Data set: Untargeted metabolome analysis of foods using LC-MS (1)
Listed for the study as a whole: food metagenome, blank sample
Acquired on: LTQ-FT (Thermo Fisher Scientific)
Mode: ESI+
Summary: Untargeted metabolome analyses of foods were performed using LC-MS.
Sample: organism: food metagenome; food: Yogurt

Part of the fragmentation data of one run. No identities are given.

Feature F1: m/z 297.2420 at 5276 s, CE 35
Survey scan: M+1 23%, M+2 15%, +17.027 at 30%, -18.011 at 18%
121.013 2
138.826 2
168.931 1
183.062 2
185.099 1
188.941 2
195.101 1
197.113 3
199.200 1
211.013 3
219.093 2
221.161 3
223.165 2
225.198 2
233.192 2
237.245 3
239.063 11
240.923 1
251.244 2
255.215 2
261.257 5
279.237 100

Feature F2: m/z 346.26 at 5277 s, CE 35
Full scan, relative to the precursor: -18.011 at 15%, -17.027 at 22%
138.965 7
144.146 6
147.064 16
152.977 9
155.091 22
158.931 11
160.946 10
168.988 10
183.164 20
202.189 10
227.142 23
239.267 7
249.160 21
275.110 11
287.837 7
293.247 14
297.071 28
302.998 9
310.315 28
315.240 20
328.203 100
329.216 27

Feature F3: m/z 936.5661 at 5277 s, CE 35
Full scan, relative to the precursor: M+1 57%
309.114 7
354.718 9
356.890 9
373.020 8
397.241 4
402.922 3
417.056 5
447.245 10
505.222 10
547.581 9
549.347 6
573.500 11
635.330 18
636.139 8
637.046 2
743.100 6
744.278 7
797.953 6
818.132 5
901.413 8
917.375 7
919.529 100

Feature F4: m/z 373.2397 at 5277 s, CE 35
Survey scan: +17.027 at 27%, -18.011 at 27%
116.971 9
174.948 4
186.960 4
200.881 6
206.205 9
241.212 9
251.119 6
265.287 7
279.282 30
281.108 21
281.741 5
283.056 10
285.315 4
297.229 6
311.198 6
316.794 5
328.042 6
337.233 12
338.252 5
341.952 4
355.225 100
357.382 4

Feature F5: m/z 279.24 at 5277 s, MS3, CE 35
104.806 12
109.067 39
123.156 11
133.273 53
135.098 17
137.110 20
151.013 21
152.879 12
161.461 14
163.143 16
172.940 13
175.124 11
177.178 17
183.063 11
187.116 22
203.094 23
219.398 18
221.106 65
235.209 13
237.431 25
243.312 76
261.178 100

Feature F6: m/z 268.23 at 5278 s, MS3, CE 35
183.764 2
212.110 100
252.141 4

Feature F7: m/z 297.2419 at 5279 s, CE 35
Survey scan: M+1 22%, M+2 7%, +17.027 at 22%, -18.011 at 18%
95.111 2
135.150 1
153.056 2
180.874 1
183.126 4
185.129 2
197.232 4
211.060 1
221.233 2
225.099 2
227.077 3
232.950 6
239.112 6
243.113 2
251.136 7
261.297 5
279.245 100

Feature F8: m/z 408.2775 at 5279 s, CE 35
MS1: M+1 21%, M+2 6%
149.043 10
156.883 6
165.080 11
173.117 13
198.871 15
213.216 6
236.921 18
246.986 15
299.109 6
334.368 8
337.336 6
341.355 6
352.352 5
357.417 11
358.819 21
367.237 18
372.651 15
373.276 10
376.423 5
390.220 100
390.962 21
392.976 6

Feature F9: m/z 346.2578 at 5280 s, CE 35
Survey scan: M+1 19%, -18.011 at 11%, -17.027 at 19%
108.930 11
127.094 9
137.029 9
149.031 6
167.094 8
173.215 8
183.194 9
197.090 9
213.261 5
217.088 7
239.047 11
252.957 7
261.299 10
268.987 9
275.336 13
279.286 87
304.851 8
311.359 8
315.095 15
318.174 5
328.293 100
329.286 33

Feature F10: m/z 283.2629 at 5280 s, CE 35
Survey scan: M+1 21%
98.944 2
100.986 5
107.134 3
111.047 2
115.060 4
121.010 7
125.128 3
128.979 2
135.129 5
137.106 4
139.114 2
149.192 7
152.125 3
163.045 4
165.050 3
209.152 2
213.164 3
221.185 4
225.141 23
247.248 28
248.889 3
265.222 100

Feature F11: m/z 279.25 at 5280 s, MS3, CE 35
94.862 16
96.903 7
106.908 5
109.066 14
121.065 9
123.091 11
134.984 8
147.072 4
159.090 8
161.178 13
169.102 21
172.931 8
178.942 9
181.088 5
182.949 7
196.934 9
202.601 6
203.268 12
221.177 34
237.082 13
243.195 19
261.280 100

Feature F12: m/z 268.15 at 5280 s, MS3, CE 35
120.017 1
198.196 2
212.123 100
252.002 6

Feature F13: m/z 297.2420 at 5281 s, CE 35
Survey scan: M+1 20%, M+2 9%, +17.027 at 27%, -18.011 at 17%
139.020 2
149.072 1
150.886 1
153.121 2
157.027 1
165.193 1
182.955 4
197.078 3
211.238 4
221.129 1
225.150 3
229.030 1
233.122 2
237.202 4
239.150 8
243.188 2
251.105 3
255.322 2
261.289 4
279.222 100

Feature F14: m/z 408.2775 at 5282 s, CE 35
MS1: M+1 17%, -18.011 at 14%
130.941 13
133.082 11
151.818 14
161.116 16
169.038 32
228.859 7
235.207 10
267.053 11
278.872 7
281.190 11
314.688 6
318.783 9
323.268 8
339.028 14
341.222 9
343.227 15
351.317 7
355.268 20
359.301 6
372.321 18
373.342 8
390.480 100

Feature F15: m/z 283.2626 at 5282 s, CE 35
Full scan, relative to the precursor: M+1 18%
92.863 1
94.894 3
100.995 4
108.895 1
114.981 3
135.103 3
136.860 3
141.037 2
145.916 2
149.129 6
151.173 6
153.052 2
171.158 1
177.051 4
201.128 2
205.183 2
206.956 4
225.058 11
247.255 38
255.151 2
265.226 100
266.286 4

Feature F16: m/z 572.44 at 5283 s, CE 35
162.928 4
265.179 13
273.023 7
282.284 3
309.267 2
339.246 3
353.083 3
362.391 3
370.101 8
402.472 8
415.404 10
467.226 3
511.088 8
519.412 3
522.283 4
523.280 9
527.567 5
528.601 6
539.753 7
544.045 3
554.439 26
555.424 100

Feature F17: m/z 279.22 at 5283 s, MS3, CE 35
94.851 13
97.028 11
109.010 12
120.999 18
123.138 9
137.003 7
147.002 20
149.079 16
150.986 13
159.052 8
161.138 10
165.058 10
169.157 26
175.300 7
183.115 18
203.119 33
219.216 13
221.145 35
235.398 19
237.243 31
243.255 46
261.255 100

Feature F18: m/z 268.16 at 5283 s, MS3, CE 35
184.122 2
212.092 100
252.249 4

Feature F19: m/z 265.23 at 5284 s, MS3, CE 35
107.132 13
118.908 5
121.023 11
133.257 5
135.156 13
139.021 10
141.040 17
143.366 8
145.083 10
149.126 20
161.577 6
163.215 4
181.291 9
190.997 5
193.166 14
196.952 5
207.243 6
209.181 9
219.081 18
223.245 11
237.275 12
247.135 100

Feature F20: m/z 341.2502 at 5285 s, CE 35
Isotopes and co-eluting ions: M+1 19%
123.037 1
135.106 2
157.090 2
169.048 1
173.084 2
183.072 2
187.163 2
211.069 1
223.273 1
245.160 2
299.165 2
305.290 3
323.281 100

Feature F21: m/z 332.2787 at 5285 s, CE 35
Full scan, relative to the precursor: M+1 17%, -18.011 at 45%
130.942 9
179.958 13
183.123 20
193.151 9
237.253 12
239.050 22
241.253 8
246.022 9
255.012 14
260.183 26
269.709 8
271.918 18
279.234 100
282.998 83
286.242 19
291.115 31
296.370 24
301.056 43
305.061 22
306.047 8
314.263 52
315.013 61

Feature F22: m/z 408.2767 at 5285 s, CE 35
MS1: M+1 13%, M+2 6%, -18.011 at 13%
134.949 13
167.203 22
197.239 15
215.055 50
233.161 7
241.159 13
285.280 7
313.259 23
337.237 32
352.702 13
357.125 19
359.329 12
367.253 26
372.917 100
379.809 23
389.804 80

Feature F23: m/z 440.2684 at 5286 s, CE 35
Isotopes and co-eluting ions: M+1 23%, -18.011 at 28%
133.171 4
159.039 6
187.118 6
231.126 8
243.074 7
247.126 5
248.886 4
277.114 22
330.958 7
347.023 10
368.988 10
375.276 12
381.262 5
387.260 10
398.982 30
402.118 26
405.129 10
408.084 9
419.358 9
421.377 23
422.200 100
423.476 29

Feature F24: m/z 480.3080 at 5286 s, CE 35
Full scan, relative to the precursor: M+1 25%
265.143 2
301.346 4
339.346 58
358.072 3
364.303 4
381.712 8
398.048 10
412.076 8
413.471 3
419.437 5
420.865 6
428.156 2
431.360 3
445.050 3
462.392 100
463.445 15

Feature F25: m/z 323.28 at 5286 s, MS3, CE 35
117.018 10
134.983 15
137.100 10
149.040 10
153.214 7
161.172 7
168.881 13
179.326 6
183.102 77
193.310 14
197.032 9
205.199 8
207.382 11
209.126 7
210.972 6
247.262 48
255.341 12
267.477 8
281.160 15
287.398 8
295.164 15
305.314 100

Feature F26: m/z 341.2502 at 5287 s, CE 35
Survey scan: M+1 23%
128.958 1
136.988 1
157.077 3
159.031 2
187.055 4
205.164 3
210.951 1
245.075 1
247.289 3
281.343 2
300.875 2
305.351 3
323.363 100

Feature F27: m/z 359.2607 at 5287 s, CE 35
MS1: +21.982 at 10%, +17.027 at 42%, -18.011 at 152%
134.963 2
173.218 1
247.263 7
251.214 26
265.282 13
312.162 1
315.304 3
323.355 4
327.084 1
327.847 1
341.247 100
350.943 2

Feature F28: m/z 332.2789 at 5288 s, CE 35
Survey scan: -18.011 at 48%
149.005 2
163.112 3
181.208 2
183.146 9
195.174 6
208.053 7
218.820 8
230.126 16
232.084 8
242.179 15
244.037 9
252.879 4
255.165 7
272.318 17
279.126 52
283.108 51
290.000 2
300.992 7
303.287 4
314.198 57
315.076 100

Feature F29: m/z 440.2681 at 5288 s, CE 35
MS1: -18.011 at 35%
136.936 6
185.018 9
213.126 5
218.810 6
229.939 6
267.299 4
281.328 7
313.036 5
337.232 5
346.400 4
351.357 6
353.024 18
365.943 13
373.113 8
380.444 4
383.267 6
386.914 9
399.139 6
403.698 10
404.660 18
422.147 100
423.372 30

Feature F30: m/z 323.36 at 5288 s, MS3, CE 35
107.099 8
143.096 9
144.844 22
165.618 11
169.269 16
171.175 20
180.965 9
183.070 93
184.996 9
197.011 41
225.291 10
239.300 16
241.212 6
247.207 66
255.273 7
273.192 5
277.382 11
281.239 18
284.839 10
287.309 13
295.228 12
305.301 100

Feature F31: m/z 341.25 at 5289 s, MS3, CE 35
111.066 39
133.089 16
148.965 15
159.106 32
177.130 26
200.764 22
228.995 12
233.317 71
245.376 24
247.207 33
251.291 30
323.470 100

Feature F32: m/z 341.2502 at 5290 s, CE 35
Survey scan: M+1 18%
142.992 1
156.975 2
169.164 1
187.176 1
247.196 4
295.250 1
299.270 2
305.252 5
313.358 2
323.283 100

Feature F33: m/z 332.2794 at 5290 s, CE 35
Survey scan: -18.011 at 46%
120.995 30
134.905 25
171.095 89
197.136 44
214.165 36
221.235 37
237.025 36
279.306 95
297.226 68
301.023 12
314.154 62
314.995 100

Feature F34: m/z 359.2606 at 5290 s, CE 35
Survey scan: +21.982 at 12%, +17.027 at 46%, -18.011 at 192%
132.889 1
135.166 1
187.133 2
190.892 2
247.244 1
251.209 23
251.811 1
265.163 15
287.336 1
305.315 3
310.090 1
315.310 3
323.344 6
338.773 1
341.339 100
342.370 2

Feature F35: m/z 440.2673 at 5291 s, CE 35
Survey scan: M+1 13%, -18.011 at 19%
152.836 9
156.073 4
156.965 7
161.100 14
179.005 9
215.222 12
241.278 19
244.091 11
273.250 18
294.959 8
330.094 11
344.961 6
387.043 25
418.484 5
421.792 100
422.403 19
423.218 48

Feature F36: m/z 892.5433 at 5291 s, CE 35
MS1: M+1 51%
249.152 9
490.855 8
771.321 14
846.388 70
875.460 100

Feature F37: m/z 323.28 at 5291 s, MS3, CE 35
121.048 5
130.772 3
146.974 4
149.096 9
165.118 4
167.036 5
169.085 18
179.218 9
183.142 74
191.019 3
197.043 23
205.114 10
215.581 7
225.108 5
245.261 33
247.384 16
265.476 3
278.943 4
281.215 3
287.272 5
294.986 6
305.327 100

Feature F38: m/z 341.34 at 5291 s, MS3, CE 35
106.965 11
109.088 11
120.880 11
123.221 7
135.074 16
141.030 5
144.989 8
151.215 5
161.319 5
163.068 25
165.143 7
173.073 5
186.934 15
215.127 5
233.149 65
235.340 5
247.292 13
251.363 19
257.175 13
283.292 4
299.319 10
323.332 100

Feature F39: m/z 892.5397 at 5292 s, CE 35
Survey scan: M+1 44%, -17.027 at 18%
250.755 4
309.124 5
373.244 22
397.247 5
402.934 3
407.352 3
415.315 3
417.074 5
441.409 6
447.178 3
491.548 5
563.792 4
567.383 5
623.228 5
678.756 5
771.326 10
787.382 5
811.214 4
831.308 6
833.488 9
857.664 3
875.348 100

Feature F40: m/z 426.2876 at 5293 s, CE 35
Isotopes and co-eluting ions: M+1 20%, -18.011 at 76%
183.222 3
203.119 4
252.112 5
265.026 5
281.226 17
295.173 4
299.098 3
337.274 5
339.409 17
348.244 2
358.827 4
366.149 4
370.077 4
377.395 4
381.447 4
382.387 4
390.385 14
391.071 6
397.737 3
408.116 100
409.217 33
416.794 11

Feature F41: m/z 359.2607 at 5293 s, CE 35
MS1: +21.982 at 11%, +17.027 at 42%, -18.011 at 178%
133.049 1
151.004 2
163.060 1
186.952 2
205.241 1
246.277 1
247.247 5
251.304 28
310.292 1
323.137 5
341.231 100
342.309 2

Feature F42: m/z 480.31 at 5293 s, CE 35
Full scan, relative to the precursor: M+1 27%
154.817 2
204.858 2
241.024 4
245.133 1
308.665 6
360.195 1
379.322 2
381.334 4
384.973 2
419.245 13
431.354 3
444.409 7
445.021 5
446.401 1
452.735 1
462.201 100
463.186 3

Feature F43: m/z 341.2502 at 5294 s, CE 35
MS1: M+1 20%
134.958 1
137.021 1
144.018 1
144.985 1
168.081 1
175.055 3
189.003 1
248.825 2
259.132 1
271.266 3
294.177 1
301.326 4
307.029 7
312.324 2
325.373 100

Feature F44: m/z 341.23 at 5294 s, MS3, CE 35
106.987 8
125.033 6
144.991 7
159.195 40
161.250 4
162.861 5
173.330 3
177.144 7
179.431 8
187.162 9
199.235 21
227.165 7
233.149 21
247.377 3
251.469 30
258.367 8
323.283 100

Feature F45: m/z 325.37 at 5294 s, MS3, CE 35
95.090 4
109.317 4
110.914 3
130.915 6
141.041 4
152.932 4
157.039 17
170.969 7
185.072 11
197.081 3
209.341 9
211.270 4
217.164 4
228.235 4
230.940 4
241.288 3
245.390 8
247.356 27
279.360 10
283.263 4
297.671 7
307.195 100

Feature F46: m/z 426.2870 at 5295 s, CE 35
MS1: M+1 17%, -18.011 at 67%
181.199 5
191.242 7
195.051 8
225.917 6
230.974 13
256.026 6
263.144 5
281.125 24
293.323 9
296.032 9
297.276 24
302.277 7
311.194 7
322.859 13
343.999 12
376.988 12
382.423 9
385.160 8
390.081 9
390.877 54
408.292 100
409.484 22

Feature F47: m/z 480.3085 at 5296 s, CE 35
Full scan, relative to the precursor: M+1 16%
247.155 2
265.156 2
287.141 1
296.954 3
339.351 47
346.282 3
366.364 2
370.899 3
419.247 8
423.889 7
437.084 2
462.229 100
463.289 10

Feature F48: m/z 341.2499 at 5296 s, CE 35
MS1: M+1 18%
123.074 2
171.079 1
247.181 2
249.192 2
271.262 3
294.233 1
297.285 2
301.257 2
307.206 5
323.353 1
325.275 100
326.305 1

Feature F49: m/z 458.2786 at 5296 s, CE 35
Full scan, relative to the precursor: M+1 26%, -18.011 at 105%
132.996 11
193.170 19
195.043 14
268.016 30
277.748 30
279.757 20
355.122 39
357.307 16
366.224 43
373.354 25
390.246 61
394.127 25
397.942 18
405.060 11
407.796 41
412.303 54
423.013 12
426.366 18
427.294 48
430.082 11
439.833 95
440.440 100

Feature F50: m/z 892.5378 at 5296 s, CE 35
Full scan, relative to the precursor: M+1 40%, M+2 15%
294.906 6
311.027 9
373.385 8
375.173 6
417.466 8
441.290 13
462.467 5
549.303 6
550.369 8
593.229 6
614.499 9
638.261 21
680.749 13
700.041 7
771.322 8
772.183 9
829.389 10
843.345 7
857.305 5
859.788 17
875.293 100
876.403 96

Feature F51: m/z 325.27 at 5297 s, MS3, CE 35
103.005 2
128.890 6
151.285 2
154.212 3
157.076 12
158.999 2
167.083 4
170.133 3
171.116 4
181.251 2
184.044 2
185.152 2
195.331 3
198.906 2
243.174 3
247.260 22
249.412 8
269.647 3
271.344 2
281.415 3
297.226 4
307.208 100

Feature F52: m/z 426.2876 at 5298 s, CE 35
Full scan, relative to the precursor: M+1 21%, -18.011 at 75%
173.225 6
197.138 9
212.954 9
217.176 6
231.909 5
236.958 5
246.913 6
258.865 9
263.161 12
279.888 5
281.278 15
320.899 9
334.273 6
339.364 7
352.712 5
366.164 9
367.175 8
382.212 15
391.106 11
408.127 100
409.092 12
417.240 8

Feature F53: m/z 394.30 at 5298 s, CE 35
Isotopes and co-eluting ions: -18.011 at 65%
146.989 18
150.988 5
155.067 7
165.083 10
183.026 8
185.174 9
193.212 7
211.171 5
216.033 6
219.265 15
250.141 11
285.136 19
307.316 5
309.361 26
323.107 8
327.300 19
331.015 14
333.193 9
348.427 23
358.719 5
376.309 100
377.133 5

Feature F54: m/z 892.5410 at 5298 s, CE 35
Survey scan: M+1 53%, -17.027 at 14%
249.096 13
249.830 8
251.102 7
335.220 5
367.198 25
374.376 24
383.363 44
397.283 15
401.373 8
417.249 20
441.216 8
529.201 11
551.396 5
578.365 6
593.484 17
699.336 7
771.564 6
875.206 75
876.408 100

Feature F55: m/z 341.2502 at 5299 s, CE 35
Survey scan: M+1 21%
108.945 1
137.046 1
169.143 1
243.296 2
247.190 2
249.218 3
271.204 6
294.001 2
297.372 1
307.274 8
325.190 100
326.073 2

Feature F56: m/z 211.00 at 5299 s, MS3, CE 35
98.869 20
153.427 2
154.877 100
183.043 2
195.345 1

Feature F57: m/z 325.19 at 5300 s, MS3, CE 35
116.780 7
131.010 3
140.940 4
155.001 8
163.382 3
164.977 4
169.096 6
185.000 12
189.068 3
197.309 7
207.155 3
211.267 4
219.421 8
224.814 4
246.271 4
247.240 24
248.076 6
249.343 4
269.323 5
279.461 5
289.532 5
307.314 100

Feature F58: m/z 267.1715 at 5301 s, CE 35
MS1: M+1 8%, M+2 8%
98.895 6
154.948 20
185.212 1
210.935 100
249.101 8

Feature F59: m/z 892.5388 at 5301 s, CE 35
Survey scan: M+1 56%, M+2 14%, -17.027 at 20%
311.205 6
314.109 7
341.193 4
398.260 14
403.222 5
417.085 4
491.219 6
505.008 5
548.128 5
566.890 3
682.301 5
700.070 10
716.719 3
750.349 9
758.286 4
772.528 11
804.228 7
831.086 4
832.459 4
857.194 6
875.337 74
876.243 100

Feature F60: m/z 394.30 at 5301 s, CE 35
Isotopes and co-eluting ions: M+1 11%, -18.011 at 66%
127.949 5
149.143 9
171.107 19
199.248 11
217.168 17
229.120 16
240.910 8
243.066 15
278.717 6
327.328 22
334.683 28
338.037 23
341.297 100
345.187 20
348.162 18
353.027 21
358.966 17
363.431 44
372.429 20
374.887 41
377.281 27

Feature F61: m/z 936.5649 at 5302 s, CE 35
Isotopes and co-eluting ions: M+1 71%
288.028 40
416.903 26
723.078 5
857.354 21
919.233 100

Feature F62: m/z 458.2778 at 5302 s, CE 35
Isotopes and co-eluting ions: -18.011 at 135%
130.985 8
188.946 6
203.029 8
228.936 5
238.954 6
265.136 7
268.337 21
298.305 6
315.175 7
348.946 6
383.153 5
386.199 7
391.387 6
392.981 5
405.336 7
408.685 6
409.291 5
412.065 12
416.804 11
427.085 11
440.245 100
441.180 8

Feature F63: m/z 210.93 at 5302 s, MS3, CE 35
98.927 17
154.829 100
